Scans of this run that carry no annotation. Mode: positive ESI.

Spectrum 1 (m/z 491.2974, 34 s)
104.0272 (54)
111.9032 (47)
133.8421 (50)
144.0298 (52)
164.9225 (62)
201.0580 (50)
206.8419 (55)
211.0984 (49)
237.1484 (66)
255.1258 (54)
266.7214 (51)
350.7391 (49)
435.1238 (100)

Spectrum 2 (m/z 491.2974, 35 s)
123.0358 (7)
253.2346 (6)
259.0256 (6)
283.1757 (8)
285.1170 (6)
289.0719 (5)
301.0725 (8)
333.1999 (6)
345.0858 (5)
359.2420 (6)
361.1682 (5)
363.0016 (6)
371.1391 (8)
377.1797 (7)
387.0902 (6)
389.1865 (6)
393.0918 (10)
401.0312 (9)
403.0871 (25)
406.0615 (12)
407.1339 (6)
408.9416 (6)
417.1696 (7)
431.1382 (31)
432.0517 (9)
433.0701 (21)
435.1197 (9)
436.1202 (5)
443.1676 (6)
446.9993 (11)
448.1964 (7)
455.1586 (19)
456.3187 (12)
473.1529 (100)
474.1689 (39)
475.1735 (7)

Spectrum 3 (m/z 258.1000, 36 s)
213.1019 (12)
223.1651 (4)
226.1482 (4)
230.1870 (4)
240.1178 (22)
241.1189 (100)

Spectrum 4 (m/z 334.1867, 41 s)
81.1062 (6)
95.1276 (6)
97.0229 (38)
99.0713 (18)
101.0695 (39)
108.9901 (16)
111.1122 (15)
113.0675 (21)
115.0216 (28)
123.0536 (13)
124.9462 (5)
127.1109 (7)
131.0395 (10)
139.1716 (6)
141.1198 (8)
149.1089 (25)
153.0738 (4)
155.1613 (12)
157.0255 (13)
167.0557 (24)
169.0592 (31)
171.1111 (27)
183.1715 (4)
187.0924 (5)
189.1440 (5)
204.0963 (6)
243.1425 (4)
247.0407 (4)
256.8318 (13)
267.1762 (7)
271.1629 (7)
274.0000 (8)
275.0981 (5)
299.1508 (21)
316.0089 (27)
317.1063 (100)

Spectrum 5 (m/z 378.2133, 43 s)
93.0995 (5)
95.0064 (7)
97.1331 (20)
99.0541 (24)
101.1212 (9)
109.1156 (5)
111.1302 (10)
113.0676 (17)
115.0939 (14)
123.1357 (8)
138.9264 (8)
141.9157 (5)
143.1278 (4)
157.0700 (9)
171.1969 (6)
183.0605 (4)
191.1705 (5)
203.1791 (5)
222.2266 (4)
248.0996 (11)
249.0250 (7)
291.2310 (7)
293.0546 (11)
314.9410 (8)
318.1406 (12)
319.0633 (4)
332.9904 (5)
334.1961 (7)
335.1358 (7)
337.1562 (7)
342.2259 (5)
343.2743 (13)
359.2637 (6)
360.2874 (48)
361.1810 (51)
378.2104 (100)

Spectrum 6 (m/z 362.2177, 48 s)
95.0507 (5)
97.1030 (13)
99.1238 (14)
100.9849 (5)
111.0758 (4)
113.1171 (9)
123.1375 (11)
127.0730 (3)
137.1588 (3)
157.1376 (15)
181.2054 (4)
185.0948 (4)
215.2184 (4)
232.1491 (6)
277.0425 (3)
277.9734 (3)
285.0911 (7)
299.1458 (10)
301.2830 (4)
302.1499 (8)
303.1116 (8)
305.1228 (6)
309.1888 (3)
317.1734 (4)
318.2772 (5)
321.1218 (3)
327.1428 (18)
344.3143 (23)
345.1286 (100)

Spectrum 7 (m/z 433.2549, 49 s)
123.1431 (8)
127.1035 (8)
137.1809 (7)
195.1945 (6)
208.1100 (5)
209.1544 (5)
211.1898 (13)
228.9821 (8)
235.2322 (6)
275.0778 (9)
285.0972 (11)
289.2018 (6)
303.1370 (14)
313.2270 (11)
320.8824 (21)
323.0229 (22)
327.1053 (8)
329.0688 (6)
333.1740 (8)
335.1322 (6)
343.1115 (6)
345.2275 (21)
348.0952 (8)
359.1156 (13)
371.1497 (6)
372.3855 (8)
373.1287 (30)
374.2276 (6)
375.1450 (15)
387.0130 (11)
389.0333 (17)
391.2629 (8)
397.2552 (14)
398.2195 (15)
415.2484 (100)
416.2435 (71)

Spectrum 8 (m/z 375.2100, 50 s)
107.0799 (4)
109.1233 (5)
153.1104 (4)
169.1673 (6)
170.0855 (5)
188.9826 (6)
199.1350 (4)
229.1291 (4)
245.1512 (5)
255.1987 (5)
259.0978 (6)
271.0668 (16)
273.1838 (5)
275.2581 (5)
277.0902 (6)
279.2289 (4)
280.1987 (4)
285.0745 (5)
287.2639 (9)
288.6981 (4)
298.1194 (5)
301.1177 (8)
303.3175 (7)
311.3698 (5)
312.0879 (6)
313.3523 (13)
315.1224 (43)
317.1054 (26)
319.1204 (43)
330.3573 (5)
331.3484 (13)
339.3587 (8)
340.2566 (9)
347.2555 (7)
357.2574 (100)
358.1949 (61)

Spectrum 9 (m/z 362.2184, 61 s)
97.0669 (10)
99.0834 (8)
101.1162 (7)
113.1101 (11)
115.1357 (6)
123.0969 (6)
139.0772 (8)
141.0995 (6)
157.1435 (12)
169.1529 (4)
181.0061 (9)
201.0585 (5)
232.1029 (3)
243.2612 (3)
275.1089 (4)
277.1102 (5)
285.2035 (4)
302.2450 (8)
303.0767 (8)
304.1548 (6)
305.1375 (5)
317.3034 (3)
318.2053 (4)
327.1458 (25)
344.2009 (18)
345.1474 (100)
346.0560 (4)

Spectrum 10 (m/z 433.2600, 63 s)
127.1267 (12)
129.0305 (6)
211.0411 (11)
213.0716 (6)
255.1663 (12)
259.1248 (8)
263.2181 (6)
275.1300 (12)
281.2642 (7)
289.2401 (25)
303.1010 (13)
313.0764 (11)
318.9110 (6)
320.9017 (30)
322.8974 (32)
329.2987 (8)
332.7641 (6)
335.0475 (6)
343.1362 (6)
345.1124 (23)
348.0449 (7)
349.0118 (13)
355.1619 (7)
370.9961 (11)
373.0531 (33)
374.0400 (7)
375.1823 (29)
377.4090 (7)
389.1293 (10)
397.1146 (14)
398.2469 (6)
401.2770 (9)
403.4464 (9)
405.1676 (7)
415.1757 (100)
416.2423 (77)

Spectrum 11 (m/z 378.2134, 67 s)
97.0645 (70)
99.0439 (100)
101.0596 (54)
108.0943 (33)
113.0597 (62)
123.0807 (50)
138.9936 (47)
143.0377 (32)
153.0016 (39)
225.2151 (35)
259.2154 (38)

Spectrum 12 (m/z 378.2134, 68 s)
97.1152 (12)
99.0628 (37)
107.1216 (9)
111.1133 (21)
113.1109 (14)
115.0907 (14)
123.0346 (21)
131.0684 (9)
137.1247 (9)
141.1511 (27)
142.0557 (7)
155.1834 (7)
157.1343 (17)
181.1810 (8)
196.0423 (6)
205.1171 (8)
222.2418 (10)
231.2939 (8)
243.1850 (10)
248.2406 (16)
257.2245 (7)
293.0080 (9)
302.2464 (6)
315.2461 (7)
318.1400 (11)
318.9959 (13)
320.0411 (8)
320.9694 (9)
332.2138 (6)
335.3249 (8)
337.2318 (10)
342.9255 (41)
346.0680 (9)
350.0454 (13)
360.1761 (69)
361.1737 (100)

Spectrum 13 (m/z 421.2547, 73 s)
123.1295 (9)
165.1398 (9)
169.1806 (7)
195.1437 (4)
205.0702 (4)
209.1680 (7)
217.2040 (4)
239.1373 (5)
253.1934 (5)
263.1405 (8)
265.2487 (6)
275.1087 (9)
279.3106 (4)
301.1825 (4)
303.3496 (7)
307.1117 (4)
308.9412 (8)
319.1178 (4)
323.1151 (14)
331.0445 (5)
333.2968 (19)
339.1518 (7)
344.2928 (6)
347.1132 (5)
358.9761 (19)
361.1476 (24)
362.2125 (5)
363.2368 (20)
375.2726 (14)
377.1698 (13)
377.9123 (6)
385.3200 (15)
386.2357 (5)
391.0779 (6)
403.2354 (100)
404.1947 (15)

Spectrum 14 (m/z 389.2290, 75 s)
167.1852 (4)
177.1910 (4)
180.9690 (9)
187.0581 (4)
219.2032 (6)
231.0952 (7)
242.9543 (4)
255.2756 (4)
257.1900 (10)
258.9811 (9)
269.1096 (10)
273.0196 (6)
275.0333 (8)
277.1687 (8)
279.0041 (11)
285.3498 (4)
301.1029 (11)
302.1336 (4)
304.1309 (5)
305.2635 (5)
307.0968 (6)
315.0309 (5)
327.1078 (7)
329.0995 (30)
331.0534 (13)
332.2507 (8)
333.1329 (6)
343.2671 (8)
344.2337 (4)
344.9975 (6)
347.1161 (9)
353.1905 (15)
354.1805 (12)
371.1906 (83)
372.1557 (100)
379.4286 (4)

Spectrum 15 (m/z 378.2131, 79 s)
85.1203 (8)
99.1023 (26)
113.1020 (30)
115.1195 (22)
123.1418 (17)
127.0896 (6)
137.1191 (13)
141.1516 (11)
142.0425 (7)
155.1404 (16)
157.1430 (22)
169.1558 (7)
213.1248 (6)
234.2534 (8)
248.1484 (21)
260.1328 (6)
264.1094 (8)
268.3084 (10)
278.1292 (6)
293.1237 (6)
297.0444 (12)
315.1807 (9)
318.1660 (12)
319.1882 (12)
320.1521 (14)
321.0574 (8)
325.2118 (6)
332.3291 (6)
334.0358 (11)
337.2315 (6)
342.1130 (16)
343.2560 (42)
346.3073 (6)
360.1332 (100)
361.1254 (67)
361.9073 (8)

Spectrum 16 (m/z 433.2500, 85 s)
85.0428 (6)
98.9788 (6)
123.0301 (5)
127.0969 (10)
141.1803 (15)
157.1788 (7)
213.0236 (7)
275.1100 (12)
284.9166 (15)
289.0929 (18)
293.2255 (8)
313.2961 (13)
319.3293 (6)
320.9580 (36)
321.9746 (5)
323.0081 (19)
335.1130 (6)
336.1209 (6)
343.1369 (6)
344.1401 (7)
345.2121 (22)
351.2133 (6)
359.3295 (10)
371.3035 (6)
373.0133 (36)
374.1020 (8)
375.0777 (24)
387.2502 (10)
389.1221 (15)
397.2060 (20)
398.2195 (8)
401.4501 (5)
405.3253 (8)
415.1846 (100)
416.1932 (60)
416.8550 (6)

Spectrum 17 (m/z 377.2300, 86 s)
111.0909 (4)
123.1006 (5)
137.0889 (4)
161.1864 (4)
191.2286 (4)
195.1432 (11)
207.2569 (5)
213.1581 (4)
223.2606 (5)
242.1451 (4)
247.1442 (5)
261.1111 (5)
263.2448 (4)
267.2167 (4)
271.1670 (4)
273.3338 (5)
277.0475 (5)
289.2458 (15)
292.1123 (7)
293.0880 (5)
296.1089 (4)
297.1639 (4)
303.1152 (4)
313.2602 (4)
314.1434 (6)
315.1862 (10)
317.1986 (32)
319.1591 (19)
331.2344 (15)
333.2437 (22)
335.2063 (9)
342.2920 (9)
349.3263 (9)
350.2224 (5)
359.2299 (100)
360.1828 (24)

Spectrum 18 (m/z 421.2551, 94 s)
109.1226 (5)
123.1110 (5)
157.1352 (5)
193.2113 (5)
251.1392 (4)
255.1113 (4)
263.2093 (8)
271.1980 (6)
277.1797 (6)
291.0962 (11)
293.1480 (4)
295.2562 (4)
305.2956 (5)
307.1573 (8)
315.3553 (5)
317.1869 (5)
321.2284 (4)
333.1998 (10)
335.9475 (4)
339.1336 (8)
345.0489 (5)
347.1884 (4)
359.2840 (5)
361.2726 (29)
362.0775 (5)
363.1542 (32)
364.1491 (4)
365.1631 (6)
375.2286 (23)
377.0986 (20)
379.2989 (4)
385.2470 (8)
386.2725 (5)
402.1755 (4)
403.2100 (100)
404.2323 (18)

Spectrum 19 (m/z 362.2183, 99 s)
97.0642 (8)
99.0009 (15)
101.1258 (5)
111.1314 (5)
113.0798 (12)
115.1072 (4)
139.1306 (4)
141.0272 (4)
157.0636 (7)
181.1531 (6)
191.0170 (3)
215.1202 (4)
232.2538 (5)
277.1481 (5)
285.2283 (9)
299.1797 (7)
302.1517 (9)
303.2087 (4)
317.1087 (4)
318.2232 (4)
319.0028 (4)
326.0818 (5)
327.0852 (14)
344.2789 (24)
345.1452 (100)
346.1300 (4)

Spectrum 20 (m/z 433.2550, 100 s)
137.0309 (5)
181.1637 (5)
195.1434 (8)
209.0667 (7)
223.0220 (6)
227.1973 (5)
242.2309 (5)
253.3103 (6)
267.1795 (5)
270.8942 (11)
275.2118 (13)
283.2021 (5)
288.9836 (24)
293.1736 (7)
303.2549 (6)
307.1930 (6)
313.1564 (12)
319.0300 (11)
320.9216 (32)
322.9579 (17)
333.1797 (10)
335.1729 (6)
345.2139 (19)
348.1733 (9)
349.1409 (9)
351.3151 (5)
370.4488 (8)
373.0226 (32)
375.2328 (19)
387.3881 (7)
389.1985 (17)
392.1714 (9)
397.2739 (10)
398.2443 (15)
415.2566 (81)
416.2488 (100)

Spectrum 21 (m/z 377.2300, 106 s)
123.0911 (4)
211.1497 (6)
215.1544 (3)
221.2454 (3)
233.1896 (3)
235.0964 (5)
261.2066 (6)
263.1855 (7)
273.2534 (8)
275.1300 (5)
277.1701 (4)
289.2244 (11)
293.1538 (4)
295.1955 (5)
297.0706 (3)
304.8765 (4)
315.3578 (9)
317.0989 (43)
319.0924 (4)
331.2757 (3)
333.2095 (14)
335.2255 (11)
341.1769 (14)
342.1541 (7)
345.2586 (4)
359.2418 (100)
360.1583 (22)

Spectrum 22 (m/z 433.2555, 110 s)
123.1251 (11)
141.1873 (9)
209.0897 (6)
210.9006 (7)
213.1490 (6)
229.1316 (10)
234.9683 (5)
271.1320 (8)
275.2453 (8)
285.1494 (8)
289.0687 (13)
293.2716 (9)
303.1569 (8)
305.2365 (9)
313.0032 (13)
320.9321 (42)
321.8752 (6)
322.8788 (34)
331.0786 (5)
345.2046 (17)
348.8779 (9)
351.0039 (7)
355.2120 (10)
359.2521 (5)
363.2536 (6)
373.0786 (24)
375.1959 (21)
387.2744 (12)
388.1100 (8)
389.1162 (14)
397.1909 (13)
398.1338 (18)
401.2440 (6)
405.2618 (14)
415.2072 (100)
416.3160 (71)

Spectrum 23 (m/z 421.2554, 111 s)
123.0808 (66)
189.2008 (57)
202.1376 (50)
204.8599 (59)
291.1512 (53)
322.8208 (62)
333.2338 (63)
361.1659 (56)
361.1926 (56)
363.1837 (59)
403.1959 (76)
403.2460 (44)
403.3215 (100)
405.3524 (54)
407.8317 (55)

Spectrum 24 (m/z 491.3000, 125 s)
111.0517 (10)
211.1226 (15)
213.1246 (9)
249.1392 (18)
275.1339 (10)
285.0894 (12)
329.2718 (9)
345.1374 (11)
361.0773 (10)
363.1106 (11)
369.0538 (9)
371.1357 (37)
377.1270 (11)
387.0487 (9)
391.2624 (16)
392.2200 (9)
403.1267 (31)
406.9810 (9)
408.9778 (25)
417.0785 (17)
427.6951 (16)
429.2245 (19)
430.9497 (54)
432.0444 (12)
433.2369 (32)
435.1042 (17)
436.2891 (11)
447.1656 (19)
455.2338 (17)
456.1393 (37)
461.2651 (9)
472.5418 (34)
473.2345 (100)
474.2397 (66)
479.8937 (28)
482.8547 (36)

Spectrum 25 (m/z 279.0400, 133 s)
183.0569 (45)
197.0585 (47)
201.0624 (61)
205.0599 (6)
215.0725 (77)
229.0056 (16)
243.0331 (20)
247.0135 (54)
261.0382 (100)

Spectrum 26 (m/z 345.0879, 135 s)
123.0790 (4)
169.1545 (6)
203.1613 (4)
213.1115 (4)
225.1478 (5)
227.2192 (4)
247.2315 (3)
253.3084 (3)
255.1143 (3)
257.0073 (3)
271.2130 (5)
281.2453 (6)
285.0955 (9)
287.0930 (4)
299.1704 (19)
300.1511 (5)
301.3000 (4)
302.0643 (5)
303.1665 (4)
309.1198 (14)
313.1543 (10)
317.1255 (12)
326.1291 (7)
327.1788 (100)
328.1837 (73)

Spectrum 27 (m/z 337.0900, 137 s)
169.0873 (3)
172.1448 (5)
181.2003 (4)
209.1745 (4)
239.1312 (4)
249.2255 (7)
253.2070 (3)
259.2429 (5)
263.1499 (4)
273.1496 (5)
275.2195 (3)
277.1394 (15)
279.2068 (8)
291.1875 (17)
292.1806 (3)
293.1346 (14)
294.2267 (11)
295.2055 (5)
301.1219 (14)
305.2539 (14)
309.2323 (5)
318.2141 (11)
319.1822 (100)
320.1487 (13)

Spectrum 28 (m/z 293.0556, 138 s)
197.0365 (42)
215.0219 (100)
242.9964 (14)
261.0014 (97)
275.0018 (59)

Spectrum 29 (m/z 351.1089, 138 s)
123.1507 (5)
134.0767 (5)
136.9757 (4)
159.0883 (12)
171.2126 (65)
173.1113 (5)
195.1457 (8)
204.1170 (7)
205.2539 (5)
209.2386 (9)
210.1579 (55)
211.1498 (34)
218.2195 (47)
219.2718 (21)
221.1580 (6)
237.1960 (9)
239.0135 (12)
242.0114 (10)
251.1805 (5)
253.1484 (9)
273.2077 (6)
275.3061 (5)
291.1561 (14)
292.8489 (100)
304.3449 (13)
305.1752 (15)
308.1243 (46)
309.2443 (12)
315.2053 (16)
318.8761 (37)
321.1992 (8)
323.3070 (9)
329.7573 (9)
333.1520 (96)
334.0430 (12)
335.8378 (8)

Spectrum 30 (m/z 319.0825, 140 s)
89.1207 (16)
99.0280 (7)
107.1041 (6)
133.0189 (6)
139.1703 (7)
158.1362 (28)
160.1420 (8)
177.1978 (26)
183.1659 (18)
191.1291 (18)
195.1850 (13)
200.1408 (14)
200.9530 (11)
203.2398 (7)
207.1559 (6)
220.8008 (43)
233.1182 (7)
237.1093 (22)
241.1360 (55)
243.1085 (5)
243.9346 (20)
248.2361 (10)
256.1667 (18)
257.2174 (19)
258.0774 (10)
259.1099 (92)
260.0912 (12)
268.9607 (7)
276.2217 (9)
283.0303 (8)
289.1568 (11)
296.7182 (25)
300.3220 (21)
301.2254 (100)
302.1366 (70)

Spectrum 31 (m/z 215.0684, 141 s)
71.0770 (7)
83.0796 (18)
97.0184 (10)
101.0402 (22)
119.0806 (100)
165.0146 (12)
197.0247 (4)

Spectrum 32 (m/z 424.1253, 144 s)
114.1249 (6)
132.0096 (100)
164.1836 (4)
210.1453 (14)
293.0998 (11)
311.1546 (7)
364.1770 (4)
366.1669 (8)
381.2887 (4)
388.2196 (3)
392.0552 (6)
405.4898 (4)
406.3474 (19)
407.2855 (20)
415.2089 (45)
415.9081 (24)

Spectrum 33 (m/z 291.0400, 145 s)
168.0943 (3)
213.0642 (75)
259.0193 (100)
273.0387 (4)

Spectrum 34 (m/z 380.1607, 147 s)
88.1126 (100)
267.0914 (16)
293.0335 (15)
308.1905 (3)
320.2677 (6)
344.1835 (7)
348.2075 (11)
362.2308 (14)
363.2149 (7)
371.2613 (20)
371.9667 (7)

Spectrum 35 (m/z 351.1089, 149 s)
122.9576 (6)
136.0396 (17)
136.9296 (11)
163.1804 (5)
166.1706 (5)
168.1609 (4)
171.1733 (4)
173.1919 (4)
191.1736 (7)
193.1497 (7)
208.9170 (8)
210.1862 (20)
211.1563 (10)
221.0536 (6)
236.9756 (84)
238.0578 (97)
244.9956 (6)
247.1586 (4)
254.2142 (6)
261.1847 (4)
263.2304 (11)
267.0269 (4)
268.9525 (100)
275.1288 (5)
276.2111 (6)
277.1600 (5)
291.1653 (38)
293.1281 (23)
305.0931 (8)
308.2202 (16)
318.1220 (10)
319.3008 (10)
321.3431 (5)
331.3345 (7)
333.1845 (47)
334.1209 (6)

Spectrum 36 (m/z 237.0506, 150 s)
119.0163 (11)
159.1257 (6)
163.1308 (4)
173.1913 (6)
205.0200 (100)
219.1243 (19)

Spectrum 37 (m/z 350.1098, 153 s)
136.0570 (16)
173.0524 (4)
210.1498 (5)
237.0595 (100)

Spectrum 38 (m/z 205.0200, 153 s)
83.9252 (7)
131.1507 (29)
135.0863 (9)
144.0410 (3)
147.0604 (14)
159.1894 (10)
160.2033 (6)
161.1861 (9)
166.9933 (6)
168.8845 (6)
172.1223 (100)
173.1275 (12)
177.0976 (11)
187.2234 (12)
188.0912 (42)

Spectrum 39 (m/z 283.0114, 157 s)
133.0213 (87)
150.1695 (4)
177.1887 (100)
195.2228 (21)
201.0001 (7)
208.1718 (11)
209.0600 (7)
219.0062 (6)
221.1440 (10)
223.2061 (28)
237.2558 (5)
239.2117 (12)
247.2010 (8)
251.2376 (10)
265.1574 (30)
266.3042 (7)

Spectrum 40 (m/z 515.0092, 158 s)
104.9924 (33)
186.9959 (100)
268.9993 (49)

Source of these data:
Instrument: LTQ Velos ETD
Preparation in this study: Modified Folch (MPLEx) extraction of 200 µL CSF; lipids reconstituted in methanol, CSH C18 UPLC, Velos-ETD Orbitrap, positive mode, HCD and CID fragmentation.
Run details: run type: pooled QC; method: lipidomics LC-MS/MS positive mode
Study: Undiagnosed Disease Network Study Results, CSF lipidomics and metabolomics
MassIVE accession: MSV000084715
